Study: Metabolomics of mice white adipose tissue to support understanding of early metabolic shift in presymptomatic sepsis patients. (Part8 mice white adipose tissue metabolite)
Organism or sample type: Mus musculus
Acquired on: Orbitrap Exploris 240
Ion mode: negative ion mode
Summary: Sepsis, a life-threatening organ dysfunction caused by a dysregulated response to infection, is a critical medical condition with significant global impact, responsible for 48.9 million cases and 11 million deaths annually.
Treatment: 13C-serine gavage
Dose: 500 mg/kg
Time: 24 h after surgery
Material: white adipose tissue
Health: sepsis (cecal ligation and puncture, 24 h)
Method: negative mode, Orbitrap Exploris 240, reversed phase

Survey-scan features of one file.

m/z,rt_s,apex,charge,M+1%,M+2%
265.890,238,6.8e4,-,-,-
125.899,238,5.9e4,-,-,-
373.220,238,5.8e4,-,-,-
294.110,240,5.3e4,-,-,-
98.907,240,5.0e4,-,-,-
353.060,240,1.8e5,-,-,-
399.065,240,1.2e5,1,12,-
606.944,240,1.2e5,1,31,-
331.078,241,2.7e5,1,12,-
283.077,241,1.2e5,-,-,-
274.859,241,8.0e4,-,-,-
298.050,241,7.2e4,-,-,-
343.031,241,6.6e4,-,-,-
302.063,241,6.1e4,-,-,-
702.096,241,6.0e4,1,47,-
494.218,242,3.3e5,1,17,-
521.382,242,3.0e5,1,24,-
336.235,242,2.7e5,1,13,-
444.011,242,2.7e5,1,25,6
370.196,242,2.0e5,1,19,36
231.054,242,1.7e5,-,-,-
294.088,242,1.7e5,1,10,-
265.015,242,1.4e5,-,-,-
277.041,242,1.4e5,-,-,-
448.212,242,1.3e5,1,19,-
378.229,242,1.3e5,-,-,-
187.109,242,1.2e5,-,-,-
189.040,242,1.2e5,-,-,-
267.012,242,8.7e4,-,-,-
475.377,242,8.6e4,-,-,-
302.989,242,6.7e4,-,-,-
300.992,242,6.5e4,-,-,-
424.235,242,6.3e4,-,-,-
326.206,242,5.6e4,-,-,-
397.277,242,5.5e4,-,-,-
416.202,242,5.2e4,-,-,-
233.051,242,5.1e4,-,-,-
327.084,242,5.0e4,-,-,-
425.224,242,3.3e5,-,-,-
276.052,242,3.0e5,1,9,29
520.376,242,1.3e5,-,-,-
378.212,242,1.1e5,-,-,-
266.023,242,8.7e4,-,-,-
335.229,242,7.4e4,-,-,-
240.076,242,7.1e4,-,-,-
432.011,242,7.0e4,-,-,-
403.008,242,6.7e4,-,-,-
345.141,242,6.3e4,-,-,-
424.217,242,6.1e4,-,-,-
354.067,242,5.7e4,-,-,-
369.189,242,4.9e4,-,-,-
102.949,243,3.3e5,-,-,-
284.066,243,2.8e5,-,-,-
126.881,243,1.8e5,-,-,-
172.868,243,1.0e5,-,-,-
493.211,243,9.8e4,-,-,-
339.838,243,5.1e4,-,-,-
155.874,244,1.7e5,-,-,-
128.878,244,1.2e5,-,-,-
164.836,244,9.0e4,-,-,-
187.861,244,7.8e4,-,-,-
274.038,244,6.9e4,-,-,-
170.833,244,5.2e4,-,-,-
153.900,244,5.1e4,-,-,-
134.865,245,3.3e5,-,-,-
136.863,245,1.3e5,-,-,-
157.872,245,1.2e5,-,-,-
123.902,247,1.7e5,-,-,-
199.899,247,1.7e5,-,-,-
219.863,247,1.6e5,-,-,-
179.936,247,1.4e5,-,-,-
219.845,247,1.2e5,-,-,-
91.912,247,7.9e4,-,-,-
265.890,247,7.0e4,-,-,-
656.715,247,7.0e4,1,37,-
100.934,247,3.4e5,-,-,-
129.936,247,2.2e5,-,-,-
163.847,247,2.0e5,-,-,-
161.850,247,1.7e5,-,-,-
187.874,247,1.6e5,-,-,-
209.834,247,1.6e5,-,-,-
153.913,247,1.4e5,-,-,-
223.902,247,1.2e5,-,-,-
173.926,247,1.1e5,-,-,-
238.875,247,1.1e5,-,-,-
189.871,247,1.0e5,-,-,-
144.923,247,1.0e5,-,-,-
213.873,247,9.2e4,-,-,-
252.916,247,9.0e4,-,-,-
293.885,247,8.8e4,-,-,-
221.843,247,8.8e4,-,-,-
303.914,247,8.8e4,-,-,-
123.878,247,8.6e4,-,-,-
148.879,247,8.1e4,-,-,-
248.904,247,8.0e4,-,-,-
275.919,247,7.1e4,-,-,-
143.884,247,7.0e4,-,-,-
85.947,247,6.6e4,-,-,-
242.887,247,6.3e4,-,-,-
119.908,247,6.1e4,-,-,-
220.909,247,6.1e4,-,-,-
169.907,247,5.9e4,-,-,-
210.880,247,5.7e4,-,-,-
165.844,247,5.6e4,-,-,-
141.912,247,5.6e4,-,-,-
228.846,247,5.6e4,-,-,-
352.854,247,5.2e4,-,-,-
122.894,247,5.0e4,-,-,-
255.822,247,4.9e4,-,-,-
133.907,248,1.1e5,-,-,-
342.997,250,2.2e5,-,-,-
101.941,250,1.6e5,-,-,-
290.929,250,5.0e4,-,-,-
264.981,250,3.9e5,-,-,-
143.935,250,1.7e5,-,-,-
166.051,250,1.4e5,1,9,-
596.882,250,1.4e5,-,-,-
370.162,250,1.3e5,1,17,-
266.978,250,1.1e5,-,-,-
254.952,250,1.1e5,-,-,-
292.000,250,6.9e4,-,-,-
416.167,250,6.9e4,1,24,-
433.949,251,3.7e5,1,19,6
321.015,251,3.2e5,1,10,-
220.991,251,2.7e5,-,-,-
343.210,251,1.2e5,-,-,-
103.920,251,1.0e5,-,-,-
608.121,251,9.9e4,1,26,-
387.943,251,7.9e4,1,17,-
256.948,251,6.6e4,-,-,-
314.114,251,5.4e4,-,-,-
423.095,251,5.4e4,-,-,-
523.032,251,5.3e4,-,-,-
445.188,252,3.8e5,1,25,-
102.949,252,3.1e5,-,-,-
350.070,252,3.1e5,1,15,31
284.025,252,2.9e5,1,11,-
358.103,252,2.8e5,1,15,-
428.086,252,2.7e5,1,19,-
404.109,252,1.3e5,-,-,-
559.181,252,1.2e5,-,-,-
852.300,252,1.2e5,1,47,-
377.151,252,1.1e5,1,18,-
306.080,252,1.0e5,-,-,-
373.076,252,8.6e4,-,-,-
363.107,252,8.4e4,-,-,-
89.941,252,8.3e4,-,-,-
222.988,252,8.2e4,-,-,-
576.283,252,8.1e4,1,27,-
377.089,252,7.9e4,-,-,-
396.076,252,7.0e4,-,-,-
232.028,252,7.0e4,-,-,-
317.021,252,6.4e4,-,-,-
130.087,252,6.0e4,-,-,-
507.037,252,5.9e4,-,-,-
229.025,252,5.9e4,-,-,-
489.199,252,5.8e4,-,-,-
519.038,252,5.4e4,-,-,-
248.023,252,5.2e4,-,-,-
319.036,252,4.9e4,-,-,-
273.015,252,1.4e5,-,-,-
403.087,252,1.4e5,1,20,-
255.960,252,1.1e5,-,-,-
421.948,252,9.7e4,-,-,-
681.971,252,9.5e4,1,46,-
87.925,252,6.8e4,-,-,-
219.983,252,6.7e4,-,-,-
288.996,252,6.2e4,-,-,-
464.063,252,5.7e4,-,-,-
333.976,252,5.7e4,-,-,-
299.007,252,5.3e4,-,-,-
257.957,252,5.0e4,-,-,-
219.081,253,2.1e5,-,-,-
317.998,253,1.7e5,1,14,-
392.945,253,9.2e4,-,-,-
287.987,253,8.0e4,-,-,-
344.005,253,5.3e4,-,-,-
170.871,254,1.6e5,-,-,-
389.003,254,1.2e5,1,16,-
128.878,254,1.2e5,-,-,-
307.969,254,1.1e5,-,-,-
349.868,254,1.0e5,-,-,-
235.076,254,9.9e4,-,-,-
332.969,254,7.3e4,-,-,-
158.908,254,7.0e4,-,-,-
146.935,254,6.0e4,-,-,-
138.907,254,5.9e4,-,-,-
182.897,254,5.9e4,-,-,-
160.842,254,2.6e5,-,-,-
162.839,254,2.5e5,-,-,-
136.910,254,2.0e5,-,-,-
126.881,254,2.0e5,-,-,-
180.900,254,1.7e5,-,-,-
326.830,254,7.3e4,-,-,-
213.918,254,7.0e4,-,-,-
187.861,254,6.4e4,-,-,-
343.946,254,5.5e4,-,-,-
162.893,255,7.6e4,-,-,-
352.013,255,6.2e4,-,-,-
362.042,255,5.8e4,-,-,-
217.119,256,3.5e5,1,10,-
239.903,257,1.9e5,-,-,-
274.974,257,1.7e5,-,-,-
233.931,257,1.6e5,1,6,-
130.051,257,1.2e5,-,-,-
234.956,257,1.1e5,-,-,-
264.945,257,1.1e5,-,-,-
279.954,257,1.1e5,-,-,-
257.914,257,8.3e4,-,-,-
380.886,257,7.9e4,-,-,-
325.959,257,6.3e4,-,-,-
426.892,257,5.1e4,-,-,-
248.904,258,7.7e4,-,-,-
275.919,258,5.6e4,-,-,-
197.902,259,3.0e5,-,-,-
286.189,259,1.4e5,-,-,-
123.902,259,1.2e5,-,-,-
199.899,259,9.8e4,-,-,-
303.913,259,8.7e4,-,-,-
117.019,259,8.0e4,-,-,-
323.029,259,6.9e4,-,-,-
252.916,259,5.9e4,-,-,-
223.902,259,9.2e4,-,-,-
234.928,259,7.4e4,-,-,-
265.890,260,5.3e4,-,-,-
229.874,261,2.1e5,-,-,-
163.847,261,9.6e4,-,-,-
494.790,261,6.5e4,-,-,-
453.786,261,5.7e4,-,-,-
205.840,261,2.6e5,-,-,-
207.837,261,2.5e5,-,-,-
307.856,261,1.5e5,-,-,-
221.842,261,1.2e5,-,-,-
326.830,261,9.9e4,1,15,-
161.850,261,9.5e4,-,-,-
238.875,261,9.1e4,-,-,-
231.871,261,7.9e4,-,-,-
209.834,261,7.7e4,-,-,-
134.988,261,7.7e4,-,-,-
257.819,261,5.7e4,-,-,-
344.866,261,5.3e4,-,-,-
238.858,261,5.3e4,-,-,-
207.976,261,5.2e4,-,-,-
656.715,261,5.0e4,1,28,-
219.845,262,1.8e5,-,-,-
219.863,262,1.1e5,-,-,-
157.872,262,1.1e5,-,-,-
465.787,262,7.8e4,-,-,-
293.885,262,6.8e4,-,-,-
255.822,262,6.2e4,-,-,-
248.887,262,5.5e4,-,-,-
189.858,262,5.2e4,-,-,-
189.871,262,5.1e4,-,-,-
137.036,263,3.8e5,-,-,-
320.065,263,1.6e5,-,-,-
136.863,263,1.1e5,-,-,-
138.907,263,6.4e4,-,-,-
89.024,264,3.8e5,-,-,-
226.083,264,2.7e5,-,-,-
272.089,264,2.1e5,-,-,-
262.087,264,1.7e5,-,-,-
262.060,264,1.4e5,-,-,-
244.130,264,1.0e5,1,10,-
362.042,264,8.4e4,-,-,-
352.013,264,7.0e4,-,-,-
401.216,264,6.6e4,-,-,-
341.984,264,6.3e4,1,27,-
340.076,264,5.8e4,-,-,-
461.065,265,2.3e5,-,-,-
305.939,265,2.1e5,-,-,-
460.057,265,2.0e5,-,-,-
315.968,265,2.0e5,1,14,34
483.928,265,1.6e5,1,44,-
307.936,265,1.5e5,-,-,-
187.109,265,1.0e5,-,-,-
451.037,265,9.5e4,-,-,-
334.005,265,8.3e4,-,-,-
367.000,265,8.2e4,-,-,-
425.922,265,8.0e4,1,17,32
370.994,265,7.7e4,-,-,-
314.960,265,7.5e4,-,-,-
497.111,265,5.8e4,-,-,-
437.922,265,5.3e4,-,-,-
336.168,266,1.4e5,-,-,-
302.136,266,7.6e4,-,-,-
373.173,266,5.1e4,-,-,-
572.081,267,1.1e5,1,18,-
181.037,267,5.1e4,-,-,-
132.868,267,3.5e5,-,-,-
205.065,267,1.9e5,-,-,-
136.910,267,1.9e5,-,-,-
180.900,267,1.9e5,-,-,-
155.874,267,1.8e5,-,-,-
207.837,267,1.7e5,-,-,-
128.878,267,1.2e5,-,-,-
172.868,267,1.1e5,-,-,-
164.836,267,1.0e5,-,-,-
187.861,267,8.8e4,-,-,-
231.099,267,8.6e4,-,-,-
326.830,267,7.6e4,1,12,45
170.833,267,6.5e4,-,-,-
182.897,267,6.5e4,-,-,-
185.845,267,6.4e4,-,-,-
219.863,267,6.3e4,-,-,-
189.858,267,6.0e4,-,-,-
213.088,267,5.2e4,-,-,-
153.900,267,5.0e4,-,-,-
255.822,267,4.9e4,-,-,-
217.866,268,3.7e5,-,-,-
160.842,268,3.4e5,1,4,89
134.865,268,3.2e5,-,-,-
127.870,268,2.9e5,-,-,-
227.894,268,2.9e5,-,-,-
229.874,268,2.0e5,-,-,-
197.902,268,1.8e5,-,-,-
126.881,268,1.8e5,-,-,-
267.146,268,1.7e5,1,9,-
170.871,268,1.6e5,-,-,-
219.845,268,1.6e5,-,-,-
205.840,268,1.5e5,-,-,-
353.974,268,1.5e5,-,-,-
364.003,268,1.4e5,-,-,-
180.973,268,1.1e5,-,-,-
256.955,268,1.1e5,-,-,-
343.946,268,9.3e4,1,20,-
221.842,268,9.3e4,-,-,-
123.902,268,8.5e4,-,-,-
163.847,268,7.2e4,-,-,-
248.887,268,7.1e4,-,-,-
199.899,268,6.5e4,-,-,-
161.850,268,6.5e4,-,-,-
223.902,268,6.5e4,-,-,-
465.787,268,6.4e4,-,-,-
343.210,268,6.2e4,-,-,-
133.907,268,5.7e4,-,-,-
197.890,268,5.6e4,-,-,-
238.875,268,5.4e4,-,-,-
153.913,268,5.4e4,-,-,-
303.914,268,5.4e4,-,-,-
209.834,268,5.2e4,-,-,-
187.873,268,5.0e4,-,-,-
258.916,268,4.9e4,-,-,-
308.162,269,4.9e4,-,-,-
386.241,270,2.5e5,1,20,-
445.981,270,1.4e5,1,20,-
545.905,270,5.8e4,-,-,-
444.973,270,5.1e4,-,-,-
229.937,270,1.1e5,-,-,-
299.919,270,6.9e4,-,-,-
360.141,271,3.4e5,-,-,-
232.931,271,2.0e5,1,14,-
664.057,271,1.8e5,-,-,-
633.127,271,1.6e5,1,24,-
188.941,271,1.4e5,1,18,-
343.995,271,1.3e5,1,15,-
111.009,271,1.0e5,-,-,-
157.931,271,8.9e4,-,-,-
175.942,271,8.8e4,-,-,-
185.947,271,8.7e4,-,-,-
764.989,271,8.1e4,1,55,-
68.017,271,7.5e4,-,-,-
143.952,271,7.4e4,-,-,-
329.220,271,6.2e4,-,-,-
649.093,271,6.1e4,-,-,-
260.125,271,5.5e4,-,-,-
189.940,271,5.1e4,-,-,-
190.072,271,5.0e4,-,-,-
687.047,271,5.0e4,-,-,-
103.040,272,1.6e5,-,-,-
247.962,272,1.8e5,-,-,-
237.934,272,1.5e5,-,-,-
227.905,272,9.6e4,-,-,-
229.902,272,6.0e4,-,-,-
239.931,272,5.1e4,-,-,-
296.956,274,3.4e5,1,11,10
108.020,274,2.6e5,-,-,-
239.903,274,2.1e5,-,-,-
152.023,274,1.3e5,-,-,-
303.930,274,1.1e5,-,-,-
250.951,274,9.7e4,-,-,-
337.960,274,8.8e4,-,-,-
341.954,274,8.5e4,-,-,-
364.981,274,6.7e4,-,-,-
442.887,274,6.2e4,-,-,-
318.938,274,5.9e4,-,-,-
313.959,274,2.7e5,-,-,-
286.928,274,1.5e5,-,-,-
276.899,274,1.2e5,-,-,-
288.120,274,7.6e4,-,-,-
278.896,274,7.0e4,-,-,-
396.881,274,6.9e4,-,-,-
248.904,274,5.4e4,-,-,-
248.925,275,2.2e5,-,-,-
250.922,275,1.7e5,-,-,-
308.125,276,1.9e5,-,-,-
362.051,276,1.1e5,-,-,-
281.114,276,3.9e5,1,16,-
403.904,276,1.8e5,-,-,-
475.205,276,1.8e5,-,-,-
356.000,276,8.4e4,-,-,-
